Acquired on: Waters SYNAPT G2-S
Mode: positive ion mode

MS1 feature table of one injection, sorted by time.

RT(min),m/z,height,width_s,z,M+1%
4.30,402.090,1.3e3,24,-,-
4.30,141.071,1.2e3,15,-,-
4.30,237.147,1.1e3,28,-,-
4.30,179.107,1.1e3,33,-,-
4.30,232.996,1.0e3,45,-,-
4.30,115.055,1.0e3,20,-,-
4.30,153.069,1.0e3,24,-,-
4.30,151.112,8.8e2,33,-,-
4.30,161.132,8.3e2,28,-,-
4.30,501.287,8.2e2,15,-,-
4.30,195.121,7.4e2,20,-,-
4.30,153.055,6.2e2,24,-,-
4.30,297.167,5.5e2,57,-,-
4.30,318.168,4.3e2,35,-,-
4.36,455.183,2.6e3,20,-,-
4.36,244.052,2.5e3,28,-,-
4.36,226.144,2.5e3,25,-,-
4.36,385.145,2.3e3,20,-,-
4.36,267.119,2.1e3,25,-,-
4.36,177.127,2.1e3,25,-,-
4.36,209.115,1.6e3,20,-,-
4.36,154.966,7.4e2,96,-,-
4.36,309.082,5.2e2,70,-,-
4.42,370.105,2.1e3,20,-,-
4.42,195.138,1.9e3,20,-,-
4.42,461.105,1.3e3,15,-,-
4.42,237.935,6.0e2,124,-,-
4.50,387.162,1.9e3,25,-,-
4.50,301.162,1.2e3,20,-,-
4.50,203.069,1.1e3,28,-,-
4.50,233.153,8.5e2,13,-,-
4.50,196.910,5.8e2,28,-,-
4.50,116.975,3.3e2,72,-,-
4.55,294.141,2.5e3,12,-,-
4.55,202.047,1.2e3,40,-,-
4.55,205.122,1.1e3,28,-,-
4.55,415.145,7.8e2,37,-,-
4.55,191.143,6.0e2,40,-,-
4.63,163.075,2.1e3,16,-,-
4.63,235.133,1.1e3,25,-,-
4.63,307.860,3.6e2,28,-,-
4.69,291.120,2.2e3,20,-,-
4.69,209.939,1.4e3,133,-,-
4.69,411.161,1.4e3,20,-,-
4.69,147.081,1.1e3,20,-,-
4.69,556.307,1.1e3,25,-,-
4.69,179.918,6.1e2,60,-,-
4.69,453.165,4.6e2,28,-,-
4.77,165.090,2.2e3,20,-,-
4.77,208.944,1.8e3,96,-,-
4.77,112.956,1.6e3,96,-,-
4.77,542.275,7.6e2,15,-,-
4.77,553.767,6.5e2,28,-,-
4.77,486.230,6.1e2,40,-,-
4.77,261.131,5.6e2,20,-,-
4.77,209.927,5.2e2,96,-,-
4.77,543.309,4.6e2,20,-,-
4.77,290.857,4.1e2,113,-,-
4.77,270.911,3.9e2,23,-,-
4.77,133.912,2.6e2,40,-,-
4.83,391.132,2.8e3,16,-,-
4.83,121.065,2.2e3,15,-,-
4.83,167.071,2.0e3,12,-,-
4.83,457.202,1.8e3,33,-,-
4.83,218.928,1.5e3,174,1,15
4.83,523.300,1.2e3,20,2,48
4.83,117.935,1.1e3,182,-,-
4.83,223.169,6.9e2,33,-,-
4.83,113.940,4.8e2,25,-,-
4.83,111.969,3.4e2,69,-,-
4.83,323.185,2.7e2,15,-,-
4.83,195.101,2.1e2,28,-,-
4.83,177.901,2.0e2,40,-,-
4.83,124.966,2.0e2,36,-,-
4.88,197.080,1.3e3,12,-,-
4.88,141.959,9.1e2,161,-,-
4.88,222.959,5.7e2,68,-,-
4.88,138.990,5.1e2,113,-,-
4.88,102.013,3.9e2,76,-,-
4.88,150.914,3.7e2,72,-,-
4.96,180.102,2.7e3,21,-,-
4.96,203.107,1.7e3,16,-,-
4.96,502.101,1.4e3,31,-,-
4.96,137.060,9.6e2,16,-,-
4.96,425.180,5.2e2,20,-,-
4.96,246.893,4.4e2,33,-,-
4.96,171.099,2.5e2,25,-,-
4.96,102.954,2.3e2,43,-,-
5.02,167.917,1.6e3,156,-,-
5.02,125.096,1.5e3,25,-,-
5.02,289.103,1.4e3,23,-,-
5.02,250.900,1.3e3,93,-,-
5.02,177.055,9.8e2,28,-,-
5.02,286.920,7.6e2,64,-,-
5.02,269.908,7.5e2,56,-,-
5.02,287.100,7.4e2,68,-,-
5.02,471.157,3.9e2,40,-,-
5.10,181.086,2.8e3,21,-,-
5.10,236.938,1.6e3,101,-,-
5.10,523.270,1.2e3,20,2,64
